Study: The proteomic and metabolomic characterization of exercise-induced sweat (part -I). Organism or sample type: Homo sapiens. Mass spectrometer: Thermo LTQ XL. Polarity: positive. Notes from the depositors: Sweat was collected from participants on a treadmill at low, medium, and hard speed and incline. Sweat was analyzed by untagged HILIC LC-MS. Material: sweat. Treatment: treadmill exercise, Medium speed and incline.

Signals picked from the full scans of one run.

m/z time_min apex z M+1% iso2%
118.086 12.01 7.1e5 - - -
70.065 12.02 1.5e5 - - -
90.055 12.02 1.9e6 - - -
122.084 12.02 2.9e5 - - -
120.066 12.03 1.9e5 - - -
76.039 12.03 6.1e5 - - -
132.102 12.04 1.8e6 - - -
60.057 12.04 5.3e5 - - -
116.070 12.05 9.4e5 - - -
150.058 12.06 1.9e5 - - -
94.062 12.07 2.5e5 - - -
122.084 12.07 2.0e5 - - -
186.873 12.09 2.7e5 - - -
122.084 12.09 2.6e5 - - -
70.065 12.09 1.6e5 - - -
87.091 12.11 1.7e5 - - -
83.060 12.14 1.6e5 - - -
122.084 12.17 2.3e5 - - -
186.876 12.19 2.5e5 - - -
122.084 12.23 2.4e5 - - -
195.122 12.24 1.7e5 - - -
86.096 12.26 2.6e5 - - -
70.065 12.27 2.5e5 - - -
70.065 12.32 2.1e5 - - -
87.092 12.32 1.9e5 - - -
102.127 12.35 1.4e5 - - -
87.092 12.37 1.5e5 - - -
70.065 12.40 2.2e5 - - -
139.118 12.40 2.0e5 - - -
166.086 12.40 1.4e5 - - -
195.122 12.41 2.2e5 - - -
86.096 12.41 1.5e5 - - -
186.880 12.46 1.9e5 - - -
186.876 12.46 2.8e5 - - -
122.084 12.47 1.7e5 - - -
139.119 12.48 1.5e5 - - -
86.096 12.49 1.8e5 - - -
90.091 12.53 1.6e5 - - -
70.065 12.55 1.4e5 - - -
186.884 12.56 2.0e5 - - -
75.100 12.58 1.6e5 - - -
186.874 12.59 2.2e5 - - -
86.096 12.59 2.0e5 - - -
75.099 12.61 1.6e5 - - -
70.065 12.62 2.3e5 - - -
90.091 12.62 1.6e5 - - -
79.989 12.64 1.8e5 - - -
70.065 12.67 1.6e5 - - -
72.081 12.69 1.5e5 - - -
74.060 12.70 3.9e5 - - -
86.096 12.70 1.7e5 - - -
186.888 12.75 2.1e5 - - -
86.096 12.76 1.8e5 - - -
75.100 12.77 1.8e5 - - -
195.122 12.81 2.9e5 - - -
73.076 12.84 1.4e5 - - -
79.989 12.87 1.5e5 - - -
87.091 12.89 1.6e5 - - -
86.096 12.93 2.0e5 - - -
75.100 12.95 1.8e5 - - -
83.060 12.95 1.6e5 - - -
79.990 12.95 1.7e5 - - -
70.065 12.96 1.8e5 - - -
86.096 12.97 1.7e5 - - -
186.875 13.01 1.7e5 - - -
186.883 13.04 1.9e5 - - -
87.092 13.05 1.5e5 - - -
124.087 13.07 1.6e5 - - -
90.091 13.11 1.9e5 - - -
124.087 13.12 2.3e5 - - -
195.123 13.13 2.2e5 - - -
186.879 13.17 2.0e5 - - -
124.087 13.18 1.9e5 - - -
87.091 13.27 1.5e5 - - -
186.867 13.27 2.0e5 - - -
79.989 13.35 1.6e5 - - -
186.888 13.37 1.5e5 - - -
102.127 13.39 1.5e5 - - -
186.875 13.41 1.9e5 - - -
86.096 13.44 1.5e5 - - -
72.080 13.49 1.5e5 - - -
186.878 13.50 1.6e5 - - -
90.091 13.54 1.6e5 - - -
70.065 13.54 1.4e5 - - -
79.989 13.55 1.7e5 - - -
75.100 13.56 1.8e5 - - -
70.065 13.58 1.5e5 - - -
86.096 13.62 1.3e5 - - -
90.091 13.63 1.6e5 - - -
87.091 13.65 1.4e5 - - -
79.989 13.71 1.7e5 - - -
70.065 13.71 1.9e5 - - -
75.100 13.75 2.0e5 - - -
186.870 13.76 1.5e5 - - -
79.989 13.80 1.6e5 - - -
195.123 13.86 1.6e5 - - -
186.882 13.87 1.5e5 - - -
75.100 13.90 1.5e5 - - -
124.087 13.94 2.0e5 - - -
87.091 13.94 1.4e5 - - -
75.100 13.94 1.5e5 - - -
118.086 13.95 4.0e5 - - -
79.989 13.95 2.7e5 - - -
86.096 13.99 1.8e5 - - -
195.122 14.02 1.7e5 - - -
186.878 14.03 2.0e5 - - -
195.123 14.09 1.8e5 - - -
75.100 14.11 1.8e5 - - -
73.076 14.19 1.6e5 - - -
105.042 14.19 1.4e5 - - -
195.123 14.24 1.5e5 - - -
105.042 14.25 1.4e5 - - -
186.871 14.25 1.3e5 - - -
75.100 14.29 1.3e5 - - -
105.042 14.31 1.5e5 - - -
116.070 14.34 1.5e5 - - -
86.096 14.34 1.6e5 - - -
186.872 14.37 1.6e5 - - -
105.042 14.38 1.9e5 - - -
195.122 14.47 1.8e5 - - -
116.070 14.49 1.8e5 - - -
86.096 14.49 1.6e5 - - -
83.060 14.50 1.6e5 - - -
105.042 14.53 1.6e5 - - -
83.060 14.61 1.4e5 - - -
86.096 14.63 1.3e5 - - -
186.879 14.64 1.5e5 - - -
75.099 14.68 1.5e5 - - -
116.070 14.71 1.6e5 - - -
86.096 14.76 1.7e5 - - -
83.060 14.78 1.7e5 - - -
195.123 14.80 1.5e5 - - -
116.070 14.94 1.6e5 - - -
186.873 14.98 1.5e5 - - -
186.866 15.03 1.4e5 - - -
186.867 15.08 1.3e5 - - -
186.876 15.18 1.4e5 - - -
86.096 15.22 1.7e5 - - -
74.060 15.30 1.5e5 - - -
116.070 15.36 1.5e5 - - -
116.070 15.41 1.9e5 - - -
83.060 15.48 2.0e5 - - -
186.873 15.53 1.6e5 - - -
186.873 15.60 1.5e5 - - -
86.096 15.65 1.4e5 - - -
116.070 15.66 1.4e5 - - -
83.060 15.70 1.4e5 - - -
217.104 15.72 1.6e5 - - -
186.877 15.75 1.6e5 - - -
186.870 15.78 1.5e5 - - -
186.891 15.80 1.4e5 - - -
86.096 15.84 1.5e5 - - -
116.070 15.93 2.0e5 - - -
74.060 15.93 1.6e5 - - -
124.087 16.00 1.6e5 - - -
116.070 16.02 1.6e5 - - -
90.055 16.06 2.3e5 - - -
86.096 16.07 1.4e5 - - -
186.869 16.07 1.5e5 - - -
124.087 16.19 1.6e5 - - -
70.065 16.20 1.6e5 - - -
186.872 16.23 1.6e5 - - -
83.060 16.25 1.4e5 - - -
116.070 16.34 1.5e5 - - -
83.060 16.41 1.4e5 - - -
186.873 16.46 1.6e5 - - -
217.104 16.46 1.4e5 - - -
116.070 16.54 1.3e5 - - -
116.070 16.67 1.4e5 - - -
74.060 16.67 1.4e5 - - -
186.871 16.70 1.5e5 - - -
186.864 16.73 1.5e5 - - -
86.096 16.79 1.5e5 - - -
116.070 16.79 1.5e5 - - -
186.869 16.80 1.6e5 - - -
74.060 16.86 1.4e5 - - -
124.087 16.91 1.5e5 - - -
124.087 16.98 1.4e5 - - -
186.884 16.99 1.4e5 - - -
116.070 17.02 1.5e5 - - -
186.870 17.02 1.4e5 - - -
124.087 17.03 2.0e5 - - -
186.868 17.11 1.6e5 - - -
86.096 17.32 1.3e5 - - -
116.070 17.48 1.8e5 - - -
186.861 17.73 1.6e5 - - -
86.096 17.75 1.4e5 - - -
116.070 17.77 1.9e5 - - -
186.875 17.79 1.4e5 - - -
124.087 17.80 1.7e5 - - -
186.880 17.83 1.4e5 - - -
90.055 17.94 1.6e5 - - -
116.070 18.06 1.6e5 - - -
186.877 18.11 1.3e5 - - -
116.070 18.14 1.7e5 - - -
90.055 18.14 1.6e5 - - -
186.873 18.22 1.5e5 - - -
124.086 18.29 1.4e5 - - -
116.070 18.32 1.5e5 - - -
74.060 18.42 1.4e5 - - -
186.881 18.45 1.5e5 - - -
87.091 18.47 1.4e5 - - -
90.055 18.54 1.4e5 - - -
124.087 18.56 1.4e5 - - -
116.070 18.58 1.4e5 - - -
116.070 18.66 1.7e5 - - -
87.091 18.66 1.4e5 - - -
90.055 18.70 1.5e5 - - -
90.055 18.78 1.5e5 - - -
186.869 18.89 1.4e5 - - -
86.096 18.93 1.4e5 - - -
118.086 19.00 3.1e5 - - -
86.096 19.01 1.3e5 - - -
74.060 19.11 1.4e5 - - -
186.872 19.13 1.4e5 - - -
116.070 19.17 1.5e5 - - -
124.087 19.19 1.5e5 - - -
83.060 19.24 1.3e5 - - -
186.892 19.25 1.4e5 - - -
90.055 19.32 1.4e5 - - -
87.092 19.34 1.4e5 - - -
116.070 19.42 1.6e5 - - -
90.055 19.49 1.4e5 - - -
74.060 19.51 1.4e5 - - -
116.070 19.53 1.4e5 - - -
186.865 19.57 1.5e5 - - -
124.086 19.66 1.5e5 - - -
186.876 19.67 1.5e5 - - -
186.871 19.82 1.5e5 - - -
116.070 19.85 1.6e5 - - -
86.096 19.90 1.3e5 - - -
124.087 19.92 1.5e5 - - -
74.060 20.04 1.5e5 - - -
124.087 20.07 1.7e5 - - -
74.060 20.21 1.7e5 - - -
86.096 20.30 1.4e5 - - -
124.087 20.39 1.5e5 - - -
186.874 20.44 1.5e5 - - -
90.055 20.53 1.3e5 - - -
186.882 20.54 1.4e5 - - -
90.055 20.58 1.4e5 - - -
116.070 20.62 1.4e5 - - -
186.878 20.71 1.3e5 - - -
124.086 20.76 1.4e5 - - -
116.070 20.77 1.5e5 - - -
186.886 20.80 1.4e5 - - -
124.087 20.88 1.5e5 - - -
86.096 20.88 1.4e5 - - -
186.869 20.91 1.4e5 - - -
74.060 20.95 1.6e5 - - -
87.091 20.96 1.7e5 - - -
116.070 21.02 1.8e5 - - -
116.070 21.13 1.5e5 - - -
124.087 21.13 1.4e5 - - -
186.872 21.20 1.5e5 - - -
186.864 21.25 1.5e5 - - -
74.060 21.28 1.4e5 - - -
87.091 21.37 1.4e5 - - -
